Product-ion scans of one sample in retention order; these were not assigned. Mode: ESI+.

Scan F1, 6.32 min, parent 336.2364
|m/z|Abund|
|:-:|:-:|
|107.0152|164|
|108.0418|182|
|115.0541|170|
|117.0651|182|
|118.9250|226|
|122.0555|360|
|123.0858|164|
|136.0755|301|
|141.0166|164|
|148.0140|170|
|150.0880|354|
|177.1307|190|
|184.0384|170|
|184.1221|176|
|194.1147|182|
|195.1158|211|
|200.9521|226|
|220.1287|1000|
|252.7763|173|
|263.8687|170|
|290.2056|188|
|311.1392|170|

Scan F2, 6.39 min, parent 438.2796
|m/z|Abund|
|:-:|:-:|
|155.0116|82|
|266.2837|1000|
|267.2863|229|
|284.2942|291|
|285.2927|46|
|364.2607|74|
|365.2641|56|

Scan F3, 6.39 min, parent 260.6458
|m/z|Abund|
|:-:|:-:|
|86.0959|134|
|104.1066|485|
|105.1103|259|
|118.9201|386|
|136.9321|430|
|139.0310|368|
|149.0128|143|
|154.9430|134|
|162.9476|279|
|163.9544|138|
|167.0358|149|
|180.9559|458|
|184.0735|1000|
|185.0798|156|
|192.9540|447|
|198.9640|136|
|209.9598|143|
|210.9683|305|
|222.0176|143|
|240.0267|191|
|244.0242|305|
|254.9947|285|

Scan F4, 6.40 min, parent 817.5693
|m/z|Abund|
|:-:|:-:|
|104.1071|152|
|184.0704|120|
|311.3175|43|
|313.2765|42|
|336.2532|41|
|347.1147|43|
|438.2928|43|
|445.2651|68|
|446.2712|55|
|452.1999|41|
|481.3093|43|
|482.3602|73|
|503.4814|41|
|504.2364|42|
|504.3403|1000|
|505.3465|377|
|506.3457|102|
|512.3512|69|
|610.3018|50|
|726.2907|45|

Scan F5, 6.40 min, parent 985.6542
|m/z|Abund|
|:-:|:-:|
|104.0790|182|
|104.1044|281|
|313.2765|121|
|347.1407|176|
|438.2961|157|
|439.3300|165|
|445.2566|229|
|482.3514|187|
|483.3417|157|
|504.3430|1000|
|505.3455|336|
|506.3193|179|
|507.3202|171|
|522.3616|121|
|574.2994|121|
|587.2391|132|
|629.3323|193|
|674.3751|141|
|805.3796|132|
|904.5847|121|
|939.1160|121|
|963.6018|127|

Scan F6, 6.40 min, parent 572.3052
|m/z|Abund|
|:-:|:-:|
|104.1066|441|
|109.0691|110|
|151.1486|108|
|175.1151|134|
|184.0717|229|
|188.0554|113|
|247.1655|99|
|279.1655|103|
|307.1529|95|
|352.2467|111|
|356.1795|115|
|395.2002|110|
|423.2242|242|
|437.1965|200|
|443.2682|100|
|445.2710|1000|
|446.2704|271|
|447.2669|160|
|482.3665|155|
|483.0967|105|
|504.3370|486|
|505.3458|153|

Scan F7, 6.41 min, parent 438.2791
|m/z|Abund|
|:-:|:-:|
|109.1048|67|
|131.0535|60|
|136.0162|74|
|153.0341|62|
|155.0097|159|
|163.0175|60|
|181.0209|64|
|182.0461|69|
|184.0751|84|
|265.8933|78|
|266.2842|1000|
|267.2857|450|
|268.2893|115|
|284.2970|383|
|285.3006|108|
|286.3018|82|
|287.0985|61|
|291.1788|60|
|297.9083|65|
|364.2570|124|
|373.1371|65|
|388.9515|72|

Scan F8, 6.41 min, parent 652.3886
|m/z|Abund|
|:-:|:-:|
|184.0735|1000|
|185.0771|153|
|482.3619|52|

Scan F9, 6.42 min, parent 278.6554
|m/z|Abund|
|:-:|:-:|
|95.0464|209|
|95.0863|342|
|96.0872|227|
|104.1077|245|
|109.1066|216|
|112.0176|209|
|112.9919|237|
|118.9212|511|
|121.1046|417|
|128.0747|209|
|133.1005|219|
|162.9501|291|
|173.1251|209|
|180.9576|216|
|184.0760|1000|
|192.9558|313|
|197.1310|212|
|198.9262|241|
|210.9692|479|
|222.0148|230|
|228.9777|241|
|245.1492|219|

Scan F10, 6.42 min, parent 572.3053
|m/z|Abund|
|:-:|:-:|
|104.1113|336|
|184.0696|226|
|185.0441|202|
|203.0581|329|
|221.0883|277|
|232.2214|250|
|252.1125|205|
|290.0793|291|
|309.1348|209|
|318.1575|202|
|318.2356|349|
|337.1073|212|
|372.8988|205|
|396.2149|229|
|405.1904|202|
|408.2661|236|
|445.2710|1000|
|446.2750|548|
|504.3314|349|
|505.3486|209|
|506.3541|274|
|570.3187|397|

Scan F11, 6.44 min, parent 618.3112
|m/z|Abund|
|:-:|:-:|
|100.0343|141|
|146.9804|321|
|184.0709|233|
|234.1327|123|
|309.0291|233|
|326.0938|139|
|333.1758|126|
|352.1803|128|
|366.8091|144|
|388.3235|132|
|392.8624|144|
|394.1415|130|
|415.8350|139|
|424.2782|132|
|435.2751|347|
|441.2269|128|
|477.2584|130|
|557.3441|126|
|559.2653|1000|
|560.2684|428|
|561.2852|152|
|606.7979|126|

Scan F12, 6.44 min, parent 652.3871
|m/z|Abund|
|:-:|:-:|
|152.1170|68|
|184.0726|1000|
|185.0714|104|
|196.0765|65|
|200.9578|63|
|289.1488|67|
|311.1814|70|
|318.2385|76|
|340.1834|63|
|372.7601|59|
|381.0942|70|
|437.2089|57|
|438.2096|59|
|481.3104|68|
|518.3165|63|
|519.1247|65|
|527.3417|58|
|568.2170|67|
|573.2663|80|
|591.2793|63|
|614.3514|67|
|650.4454|62|

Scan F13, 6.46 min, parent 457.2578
|m/z|Abund|
|:-:|:-:|
|109.1046|667|
|131.9936|500|
|159.1179|1000|
|175.0759|510|
|175.1154|588|
|175.1437|530|
|176.9928|569|
|185.1279|490|
|187.1099|530|
|225.1009|490|
|228.1538|598|
|237.0313|520|
|267.2022|549|
|280.2401|500|
|307.2266|726|
|313.1361|588|
|316.3703|530|
|323.0102|598|
|346.2481|579|
|350.6541|608|
|427.3250|618|
|455.3208|608|

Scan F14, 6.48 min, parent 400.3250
|m/z|Abund|
|:-:|:-:|
|95.0849|265|
|103.0787|274|
|123.1200|291|
|127.0047|257|
|130.0710|270|
|130.9622|252|
|144.1039|1000|
|145.1139|309|
|158.9469|252|
|179.0322|309|
|199.0607|265|
|203.0197|257|
|239.2377|452|
|240.2330|257|
|246.0503|261|
|246.2220|270|
|281.1172|248|
|303.1174|291|
|341.2660|439|
|342.2694|252|
|383.2261|304|
|383.2836|283|

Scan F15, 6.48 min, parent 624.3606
|m/z|Abund|
|:-:|:-:|
|184.0732|1000|
|185.0777|142|
|230.1030|51|
|282.0757|43|

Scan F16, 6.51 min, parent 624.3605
|m/z|Abund|
|:-:|:-:|
|104.1086|56|
|127.0294|79|
|174.1110|53|
|184.0723|1000|
|185.0758|138|
|186.0771|51|
|189.0917|72|
|206.0625|54|
|230.1001|53|
|283.0694|50|
|320.2473|105|
|342.8978|59|
|350.9564|55|
|375.1733|57|
|382.9186|53|
|446.2662|62|
|477.3238|58|
|498.3471|51|
|604.3934|52|
|605.3478|57|
|606.3912|55|
|622.0287|84|

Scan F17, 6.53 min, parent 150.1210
|m/z|Abund|
|:-:|:-:|
|120.0812|162|
|121.0828|71|
|134.0962|462|
|135.1040|1000|
|136.1069|135|

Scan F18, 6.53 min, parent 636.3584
|m/z|Abund|
|:-:|:-:|
|184.0728|1000|
|185.0755|50|
|186.0788|58|

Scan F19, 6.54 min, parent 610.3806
|m/z|Abund|
|:-:|:-:|
|104.1067|90|
|155.0025|90|
|158.9639|91|
|184.0727|1000|
|185.0713|90|
|195.0575|111|
|200.9523|109|
|302.1448|103|
|309.6702|106|
|319.1877|130|
|327.2631|93|
|341.2088|169|
|350.8857|103|
|363.2086|95|
|387.0736|93|
|388.9082|96|
|553.2993|138|
|564.0172|98|
|577.4053|101|
|592.3618|101|
|608.3876|101|
|610.3887|185|

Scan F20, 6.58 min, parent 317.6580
|m/z|Abund|
|:-:|:-:|
|104.1050|832|
|107.0849|374|
|124.9982|349|
|133.0609|355|
|136.9362|361|
|138.9628|434|
|149.0564|536|
|151.1142|361|
|152.9858|922|
|173.0013|355|
|187.1066|361|
|189.0086|819|
|198.9655|1000|
|203.1511|434|
|226.9733|416|
|240.0332|440|
|240.1601|398|
|261.1547|614|
|262.2280|385|
|263.2409|367|
|270.1708|380|
|279.1645|416|

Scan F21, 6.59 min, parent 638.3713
|m/z|Abund|
|:-:|:-:|
|126.0886|40|
|168.9639|52|
|184.0727|1000|
|185.0723|60|
|423.2221|104|
|526.3149|63|
|636.3833|61|

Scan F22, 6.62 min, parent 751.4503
|m/z|Abund|
|:-:|:-:|
|137.0928|224|
|184.0748|1000|
|185.0780|257|
|318.0685|235|
|320.0770|213|
|320.2556|560|
|324.6794|220|
|391.2822|280|
|397.0747|243|
|405.2541|254|
|445.2828|228|
|453.2694|209|
|477.2367|224|
|483.3340|310|
|527.8353|224|
|541.1413|231|
|562.2269|202|
|695.3360|220|
|714.4717|220|
|734.4096|224|
|736.4161|220|
|748.9451|291|

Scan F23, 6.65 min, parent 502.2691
|m/z|Abund|
|:-:|:-:|
|104.1062|94|
|120.9632|98|
|145.9977|78|
|164.0050|85|
|176.9910|84|
|195.0044|126|
|339.2870|761|
|340.2904|157|
|341.3004|116|
|342.3047|44|
|379.2828|63|
|441.2344|150|
|442.2391|67|
|445.2641|54|
|459.2448|1000|
|460.2519|339|
|461.2524|88|

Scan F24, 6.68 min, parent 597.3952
|m/z|Abund|
|:-:|:-:|
|115.0794|45|
|184.0720|531|
|185.0819|46|
|198.0899|61|
|227.1996|1000|
|228.2003|116|
|271.1002|47|

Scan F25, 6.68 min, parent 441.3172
|m/z|Abund|
|:-:|:-:|
|105.0783|208|
|127.0358|208|
|145.0973|265|
|154.9450|208|
|157.0995|334|
|161.0952|307|
|169.1102|211|
|173.0949|647|
|173.1317|295|
|184.0733|310|
|199.1451|301|
|223.1442|310|
|239.1786|307|
|241.1585|482|
|250.1699|464|
|256.1801|283|
|267.1743|422|
|269.1855|1000|
|285.1847|699|
|286.1878|208|
|322.9846|214|
|395.3166|238|

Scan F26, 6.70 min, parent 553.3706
|m/z|Abund|
|:-:|:-:|
|95.0867|71|
|129.0670|70|
|133.0849|71|
|179.1302|93|
|184.0719|163|
|198.9787|109|
|227.1987|1000|
|228.2028|260|
|233.0915|71|
|243.9437|99|
|255.0587|77|
|262.9375|69|
|269.2125|64|
|271.0901|73|
|333.1637|71|
|339.2891|85|
|340.2863|108|
|350.8842|86|
|378.7073|78|
|401.2362|64|
|473.2911|69|
|530.3099|69|

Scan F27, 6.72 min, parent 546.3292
|m/z|Abund|
|:-:|:-:|
|86.0938|76|
|120.9643|76|
|123.1183|74|
|146.9806|1000|
|194.1901|77|
|197.1270|80|
|252.1394|83|
|259.0563|81|
|259.1332|76|
|287.0799|77|
|291.1473|77|
|317.1375|77|
|326.1675|78|
|341.3038|780|
|342.3046|177|
|363.2909|80|
|485.2623|92|
|487.2799|583|
|488.2805|117|
|489.2812|94|
|496.8215|80|
|499.2865|77|

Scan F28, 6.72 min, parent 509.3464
|m/z|Abund|
|:-:|:-:|
|104.1084|123|
|104.1274|65|
|114.0970|60|
|124.1184|72|
|168.0794|128|
|179.0659|59|
|184.0732|188|
|199.0373|65|
|224.0232|64|
|227.1970|1000|
|228.2017|140|
|251.2395|67|
|276.2585|63|
|280.1889|59|
|288.7312|67|
|293.0657|69|
|303.0882|58|
|338.2943|75|
|349.0035|78|
|462.1387|60|
|469.3283|99|
|506.3822|77|

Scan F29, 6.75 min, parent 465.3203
|m/z|Abund|
|:-:|:-:|
|99.1026|80|
|177.0983|111|
|184.0718|88|
|227.0363|112|
|227.1982|1000|
|228.2027|232|
|229.1991|97|
|234.1440|82|
|235.0890|80|
|240.1909|85|
|241.0430|88|
|321.1663|105|
|341.3005|92|
|341.3357|89|
|347.1180|97|
|349.1901|80|
|355.2145|97|
|419.1517|95|
|419.1802|83|
|463.3014|86|
|463.3340|82|
|465.3215|106|

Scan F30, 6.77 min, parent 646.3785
|m/z|Abund|
|:-:|:-:|
|140.0703|109|
|184.0721|442|
|186.0713|102|
|196.0785|99|
|243.9318|97|
|259.0285|104|
|301.0417|100|
|318.1283|121|
|335.1250|226|
|409.2456|109|
|434.0694|112|
|462.3389|107|
|463.3379|284|
|464.3477|145|
|465.2490|112|
|477.1968|109|
|507.7242|109|
|509.3039|107|
|527.3134|104|
|541.1915|105|
|587.3339|1000|
|588.3282|326|

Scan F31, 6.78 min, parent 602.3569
|m/z|Abund|
|:-:|:-:|
|104.1076|166|
|105.1131|127|
|146.9805|299|
|155.0099|107|
|197.0942|117|
|198.0874|117|
|207.0947|109|
|215.0456|109|
|341.3064|495|
|384.1418|104|
|401.2450|100|
|419.3133|595|
|420.3118|127|
|420.3677|95|
|429.3224|158|
|455.2186|102|
|474.3275|146|
|485.7910|104|
|534.2460|145|
|543.3042|1000|
|544.3099|326|
|600.3284|117|

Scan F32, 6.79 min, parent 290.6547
|m/z|Abund|
|:-:|:-:|
|95.0868|342|
|112.0236|533|
|112.9896|631|
|130.0276|493|
|149.0323|401|
|150.0471|454|
|161.1016|375|
|162.1490|395|
|162.9471|408|
|165.0356|441|
|173.0460|441|
|175.0098|474|
|177.0243|559|
|184.0709|1000|
|199.0743|415|
|210.9616|388|
|211.9659|428|
|227.0725|447|
|227.2041|862|
|228.1053|493|
|233.0931|724|
|262.1381|506|

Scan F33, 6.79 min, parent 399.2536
|m/z|Abund|
|:-:|:-:|
|104.1116|414|
|112.9920|462|
|118.9197|386|
|130.9984|414|
|140.9997|414|
|148.0354|400|
|149.0347|462|
|151.1119|400|
|161.0435|504|
|172.9570|386|
|184.0754|1000|
|184.9895|483|
|208.0034|586|
|238.9867|504|
|239.0575|497|
|287.1212|379|
|296.0690|386|
|321.2130|400|
|323.2243|428|
|349.2872|448|
|359.2472|483|
|359.2736|428|

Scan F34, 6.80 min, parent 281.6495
|m/z|Abund|
|:-:|:-:|
|104.1060|513|
|112.9906|513|
|130.0257|264|
|136.9313|975|
|137.1391|217|
|149.0219|490|
|154.9402|387|
|158.0357|248|
|162.9463|777|
|163.0144|358|
|163.9635|214|
|180.9560|598|
|184.0721|1000|
|185.0752|208|
|192.9544|557|
|210.0879|208|
|226.0138|267|
|228.9794|623|
|240.0965|302|
|251.0826|245|
|254.9959|283|
|276.0486|204|

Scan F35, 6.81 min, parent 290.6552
|m/z|Abund|
|:-:|:-:|
|102.9251|319|
|104.1082|846|
|112.9913|681|
|124.9985|341|
|130.0257|396|
|131.0054|385|
|137.9889|313|
|158.0423|450|
|163.8414|379|
|165.1227|341|
|165.1738|417|
|180.9571|412|
|184.0728|1000|
|192.9566|341|
|214.1535|341|
|225.1396|368|
|227.2019|522|
|228.1927|302|
|228.9776|324|
|243.8417|308|
|245.1082|319|
|248.1492|396|

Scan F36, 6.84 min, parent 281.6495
|m/z|Abund|
|:-:|:-:|
|95.0795|189|
|104.1082|314|
|112.9901|269|
|118.9245|179|
|121.0259|189|
|124.9997|215|
|131.0018|199|
|131.0856|224|
|136.9293|237|
|139.0274|196|
|150.0237|247|
|151.0392|234|
|152.1468|186|
|159.0477|196|
|162.9475|263|
|167.0381|221|
|176.9696|173|
|184.0742|1000|
|192.9532|196|
|199.0079|173|
|231.1372|256|
|265.1121|192|

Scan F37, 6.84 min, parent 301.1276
|m/z|Abund|
|:-:|:-:|
|95.0872|238|
|104.1081|688|
|112.9907|899|
|118.9210|357|
|125.0000|320|
|130.0262|286|
|131.0025|375|
|136.9317|479|
|139.0316|268|
|147.0080|227|
|150.0478|245|
|154.9433|242|
|162.9446|230|
|163.0202|349|
|169.9350|234|
|180.9579|338|
|184.0708|1000|
|198.9687|245|
|210.9716|349|
|230.9859|242|
|232.1367|279|
|262.8648|257|

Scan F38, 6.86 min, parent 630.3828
|m/z|Abund|
|:-:|:-:|
|104.1081|164|
|124.9990|110|
|127.0791|112|
|138.1017|110|
|146.9829|248|
|173.0757|103|
|184.0713|293|
|249.0665|102|
|342.6739|105|
|392.1222|112|
|434.3242|112|
|446.3261|150|
|447.3410|388|
|448.3543|224|
|545.2268|114|
|548.1235|105|
|569.3275|493|
|571.3383|1000|
|572.3435|198|
|573.3460|140|
|610.3246|105|
|628.4047|197|

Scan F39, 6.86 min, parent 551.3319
|m/z|Abund|
|:-:|:-:|
|104.1079|1000|
|106.1178|456|
|142.9425|411|
|184.0788|392|
|224.1383|380|
|231.0526|386|
|284.1191|399|
|308.1039|405|
|328.1284|367|
|339.2916|437|
|341.3107|373|
|358.3481|373|
|445.3008|392|
|452.3038|367|
|461.2624|456|
|471.3262|411|
|485.3239|405|
|487.2819|494|
|489.2639|633|
|490.3084|614|
|506.2983|430|
|506.3550|367|

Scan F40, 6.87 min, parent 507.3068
|m/z|Abund|
|:-:|:-:|
|104.1057|378|
|150.0674|378|
|163.0178|391|
|168.0778|910|
|177.0941|436|
|184.0767|1000|
|188.9171|372|
|203.0997|417|
|237.0444|352|
|238.9880|391|
|242.1148|423|
|253.0777|359|
|254.9555|391|
|291.1124|474|
|297.1090|410|
|339.1811|378|
|360.6575|474|
|408.0444|372|
|411.2871|378|
|445.2734|423|
|447.2808|398|
|469.3365|513|

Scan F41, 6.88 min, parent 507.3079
|m/z|Abund|
|:-:|:-:|
|117.9994|532|
|147.1171|661|
|159.1176|486|
|164.0047|504|
|185.0820|569|
|186.0770|890|
|208.0986|504|
|220.1422|569|
|251.1273|569|
|258.1488|651|
|270.1514|633|
|285.2332|532|
|294.1722|679|
|309.8662|523|
|318.1288|486|
|319.2443|559|
|375.1423|486|
|423.2376|477|
|445.2617|1000|
|449.2148|532|
|461.2773|541|
|503.9605|541|

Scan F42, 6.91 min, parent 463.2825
|m/z|Abund|
|:-:|:-:|
|104.1093|988|
|109.1010|659|
|145.0694|718|
|163.0115|776|
|170.0039|694|
|173.0692|623|
|178.1326|729|
|181.0878|636|
|184.0808|918|
|184.1213|741|
|189.0388|659|
|215.0858|682|
|223.0178|623|
|227.0661|612|
|243.0926|823|
|265.0229|1000|
|274.7096|918|
|348.2904|753|
|352.7654|636|
|367.8030|636|
|411.3366|776|
|447.3003|623|

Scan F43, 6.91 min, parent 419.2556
|m/z|Abund|
|:-:|:-:|
|104.1093|817|
|118.9194|634|
|121.0952|602|
|145.0982|666|
|157.0963|623|
|169.0918|602|
|171.0591|1000|
|172.9462|602|
|211.1434|548|
|231.0601|666|
|241.0799|613|
|244.0555|548|
|287.1915|580|
|291.2258|623|
|293.1264|914|
|304.2850|559|
|306.1451|763|
|311.0361|570|
|311.0747|537|
|361.1918|645|
|363.8784|537|
|389.2282|602|

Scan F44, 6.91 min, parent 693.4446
|m/z|Abund|
|:-:|:-:|
|104.1087|259|
|152.0427|202|
|159.0793|186|
|159.9716|186|
|184.0722|1000|
|234.1164|218|
|247.0556|192|
|263.0858|215|
|303.0261|215|
|329.2013|205|
|358.3117|180|
|363.1878|177|
|366.2131|199|
|372.8276|199|
|383.3298|192|
|444.8442|208|
|486.7068|205|
|532.3677|331|
|537.3771|252|
|675.4700|183|
|690.3806|192|
|691.4830|202|

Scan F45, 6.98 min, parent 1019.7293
|m/z|Abund|
|:-:|:-:|
|200.9440|148|
|380.6870|145|
|466.3278|282|
|467.3229|148|
|510.3952|647|
|511.4026|297|
|512.4272|217|
|523.1736|148|
|532.3761|1000|
|533.3830|501|
|534.3876|148|
|536.3657|184|
|554.3446|172|
|558.3386|365|
|603.3524|157|
|624.3641|145|
|777.5627|148|
|793.9359|148|
|812.3958|160|
|818.1863|193|
|960.5746|151|
|1019.7323|160|

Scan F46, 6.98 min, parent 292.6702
|m/z|Abund|
|:-:|:-:|
|91.0551|72|
|104.1130|100|
|112.9887|71|
|113.0035|74|
|118.9205|164|
|136.9316|507|
|139.0339|74|
|154.9419|312|
|158.0352|141|
|162.9459|218|
|172.9472|72|
|180.9563|114|
|185.0820|71|
|192.9580|949|
|198.9672|179|
|207.1011|73|
|210.9680|1000|
|223.0042|71|
|228.9784|471|
|237.0717|79|
|240.0305|177|
|249.1510|74|

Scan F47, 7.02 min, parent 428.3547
|m/z|Abund|
|:-:|:-:|
|99.0469|453|
|109.1003|488|
|135.0814|394|
|144.1015|1000|
|149.1301|371|
|152.0669|371|
|158.1015|388|
|181.0955|382|
|185.1342|735|
|189.1589|388|
|214.9833|371|
|230.1560|523|
|258.1600|371|
|267.2642|382|
|268.2656|512|
|281.2223|371|
|285.2762|541|
|290.1190|400|
|293.1677|765|
|369.2952|776|
|370.2918|418|
|426.2948|447|

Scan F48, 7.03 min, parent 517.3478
|m/z|Abund|
|:-:|:-:|
|166.1182|675|
|175.1091|723|
|184.0723|627|
|189.1206|675|
|195.0034|639|
|249.1177|820|
|339.2679|771|
|346.2610|711|
|387.2511|759|
|391.0593|856|
|403.3347|675|
|419.2606|651|
|421.1780|723|
|432.8532|675|
|461.3065|711|
|465.3397|675|
|479.3134|711|
|481.0891|747|
|495.2919|663|
|501.4051|675|
|506.3639|735|
|515.3688|1000|

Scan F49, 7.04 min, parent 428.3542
|m/z|Abund|
|:-:|:-:|
|99.1163|386|
|109.0968|333|
|111.1193|684|
|121.0994|357|
|129.0757|374|
|141.1670|339|
|144.1002|1000|
|148.1197|444|
|170.9937|398|
|176.1114|351|
|177.1244|374|
|184.0724|374|
|199.1382|333|
|206.0555|327|
|214.1642|673|
|251.0438|380|
|267.1749|369|
|268.2820|339|
|284.1502|403|
|317.0877|403|
|321.2155|380|
|369.2978|631|

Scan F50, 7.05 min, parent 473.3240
|m/z|Abund|
|:-:|:-:|
|106.0348|714|
|155.0783|948|
|175.0671|675|
|175.1013|688|
|184.0753|766|
|189.1507|714|
|199.1073|766|
|211.1517|701|
|229.1698|688|
|234.1130|740|
|247.1678|688|
|254.2007|675|
|261.0942|675|
|265.1650|922|
|272.0537|688|
|272.9012|701|
|279.2102|805|
|283.1614|675|
|325.1761|675|
|341.0996|1000|
|408.2137|857|
|448.0056|688|

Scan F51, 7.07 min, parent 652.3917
|m/z|Abund|
|:-:|:-:|
|124.9962|50|
|129.0514|49|
|184.0734|1000|
|185.0723|143|
|189.1597|52|
|191.1108|53|
|203.0959|65|
|234.0987|49|
|243.9410|49|
|299.1315|47|
|391.3207|56|
|406.2594|49|
|438.3337|51|
|451.2525|56|
|451.3202|50|
|467.7704|47|
|469.3484|138|
|470.3651|77|
|499.3638|53|
|561.2494|55|
|637.4113|60|
|650.4355|64|

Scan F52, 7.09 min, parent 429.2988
|m/z|Abund|
|:-:|:-:|
|107.0871|604|
|109.1024|604|
|121.0999|594|
|123.1152|632|
|124.1188|651|
|133.1047|689|
|151.0973|1000|
|152.9844|660|
|163.0754|679|
|171.1167|556|
|184.0696|736|
|199.1518|642|
|212.1543|547|
|222.9351|547|
|228.0633|670|
|245.1485|821|
|256.1791|632|
|257.1452|613|
|257.2505|556|
|277.2063|575|
|312.6921|594|
|393.3114|632|

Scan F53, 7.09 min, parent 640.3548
|m/z|Abund|
|:-:|:-:|
|155.0070|55|
|173.0120|47|
|184.0728|1000|
|184.1109|58|
|185.0769|165|
|185.1006|67|
|216.1175|81|
|269.0692|48|
|313.3259|60|
|341.2627|75|
|341.3046|454|
|341.3693|45|
|342.3071|67|
|347.7454|58|
|369.0988|49|
|380.1228|45|
|423.2040|45|
|438.8505|48|
|451.2695|45|
|498.3947|45|
|525.3818|72|
|638.4369|103|

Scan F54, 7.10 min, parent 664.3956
|m/z|Abund|
|:-:|:-:|
|125.0607|114|
|142.0249|114|
|163.0780|118|
|184.0731|1000|
|185.0711|212|
|192.9420|131|
|207.9963|198|
|269.1868|114|
|321.2401|124|
|362.6920|188|
|391.0019|129|
|391.1672|133|
|404.1642|116|
|410.2928|116|
|412.2220|125|
|437.2677|129|
|445.2693|116|
|483.3682|169|
|510.3281|127|
|548.3026|129|
|595.3665|157|
|661.4139|175|

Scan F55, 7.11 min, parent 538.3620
|m/z|Abund|
|:-:|:-:|
|62.9430|44|
|98.9831|54|
|104.1058|297|
|124.9998|48|
|184.0725|1000|
|185.0772|76|
|258.1091|114|
|285.1042|44|
|285.1423|78|
|290.2281|53|
|325.1837|54|
|343.2611|51|
|355.3152|176|
|379.1873|49|
|389.1182|45|
|417.1816|51|
|437.2640|405|
|438.2740|129|
|454.3047|51|
|497.3242|51|
|517.2739|50|
|520.3680|48|

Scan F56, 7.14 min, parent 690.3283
|m/z|Abund|
|:-:|:-:|
|120.9662|146|
|128.9562|89|
|150.0304|119|
|184.0713|215|
|185.0827|93|
|199.0910|93|
|207.9985|1000|
|272.0904|89|
|294.9487|93|
|457.2453|106|
|480.2919|110|
|483.3685|170|
|505.3476|897|
|506.3518|304|
|509.1771|129|
|523.3577|93|
|548.4789|133|
|603.3219|246|
|604.3306|129|
|604.4080|89|
|622.3516|163|
|630.3470|110|

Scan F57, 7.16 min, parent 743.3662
|m/z|Abund|
|:-:|:-:|
|125.0589|93|
|143.0718|40|
|153.0139|41|
|161.0891|44|
|184.0746|176|
|199.0941|46|
|217.1048|42|
|227.1596|45|
|267.2657|66|
|341.3077|74|
|451.2552|57|
|483.3672|1000|
|484.3693|509|
|485.3676|57|
|558.4571|46|
|604.7933|43|
|636.2965|41|
|659.3995|40|
|684.3434|45|

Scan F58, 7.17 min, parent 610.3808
|m/z|Abund|
|:-:|:-:|
|124.9962|86|
|166.0599|50|
|167.0719|50|
|168.0802|77|
|184.0380|57|
|184.0732|1000|
|185.0744|121|
|190.1080|46|
|231.0606|43|
|311.1527|50|
|339.3243|50|
|361.0338|47|
|369.1792|46|
|387.2136|54|
|387.6994|42|
|407.1586|47|
|420.2900|44|
|478.3190|47|
|482.3269|43|
|497.2980|46|
|506.2944|50|
|608.3798|75|

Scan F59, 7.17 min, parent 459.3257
|m/z|Abund|
|:-:|:-:|
|107.0872|125|
|143.0894|127|
|147.0867|118|
|183.0297|112|
|184.0735|111|
|184.1272|118|
|191.1384|132|
|191.1686|109|
|214.1272|107|
|227.1806|139|
|243.1708|125|
|285.1824|178|
|297.1866|143|
|312.2314|135|
|318.2418|119|
|344.2361|119|
|381.2770|119|
|399.2903|1000|
|400.2877|264|
|401.2953|105|
|407.1626|109|
|410.0228|116|

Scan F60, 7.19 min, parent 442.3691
|m/z|Abund|
|:-:|:-:|
|106.0722|369|
|121.0254|413|
|125.0629|400|
|131.0919|363|
|137.0949|400|
|144.1018|381|
|158.9658|394|
|159.1123|438|
|166.0599|369|
|173.1351|506|
|184.0727|1000|
|185.1277|681|
|189.1296|488|
|215.1389|438|
|223.1431|381|
|231.0606|444|
|231.9145|363|
|236.1036|375|
|245.1891|356|
|297.2415|425|
|383.3184|450|
|395.2953|425|

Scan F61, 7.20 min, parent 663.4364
|m/z|Abund|
|:-:|:-:|
|62.0668|66|
|106.0681|81|
|126.0916|66|
|139.1038|63|
|143.0656|72|
|174.1185|68|
|184.0733|1000|
|310.2686|62|
|333.1352|77|
|352.1871|77|
|381.1945|89|
|399.9105|61|
|443.0338|74|
|458.1487|66|
|461.2765|67|
|479.3442|70|
|481.3459|83|
|485.3510|63|
|526.3174|63|
|586.2078|68|
|603.3094|81|
|610.3070|69|

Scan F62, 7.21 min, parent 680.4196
|m/z|Abund|
|:-:|:-:|
|97.1003|50|
|128.1443|42|
|139.1463|43|
|158.9619|46|
|168.9656|60|
|184.0726|1000|
|185.0764|159|
|186.0145|43|
|196.0704|46|
|196.0955|44|
|309.0399|42|
|339.2772|53|
|380.1583|43|
|412.3156|43|
|475.3384|42|
|507.6664|50|
|510.3940|77|
|534.4875|49|
|553.5040|53|
|648.3572|49|
|657.3833|44|
|678.4335|107|

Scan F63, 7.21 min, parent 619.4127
|m/z|Abund|
|:-:|:-:|
|125.0008|157|
|161.0514|144|
|184.0742|1000|
|194.0552|147|
|196.0983|144|
|200.0897|147|
|201.0762|144|
|262.9222|152|
|278.9092|142|
|347.2155|144|
|350.6691|142|
|351.1725|142|
|410.7128|144|
|422.7626|183|
|476.2370|142|
|480.2629|144|
|506.3399|144|
|524.3522|149|
|557.3109|281|
|600.0316|180|
|616.3851|147|
|617.3867|286|

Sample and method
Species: Acropora yongei
Instrument: maXis
Preparation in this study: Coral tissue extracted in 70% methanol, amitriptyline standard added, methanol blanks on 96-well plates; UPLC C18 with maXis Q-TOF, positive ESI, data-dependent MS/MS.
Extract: 70% methanol
Material: coral tissue extract
Method: C18 UPLC, positive ESI, maXis Q-TOF
Project: Coral response to environmental and endogenous stimuli
MassIVE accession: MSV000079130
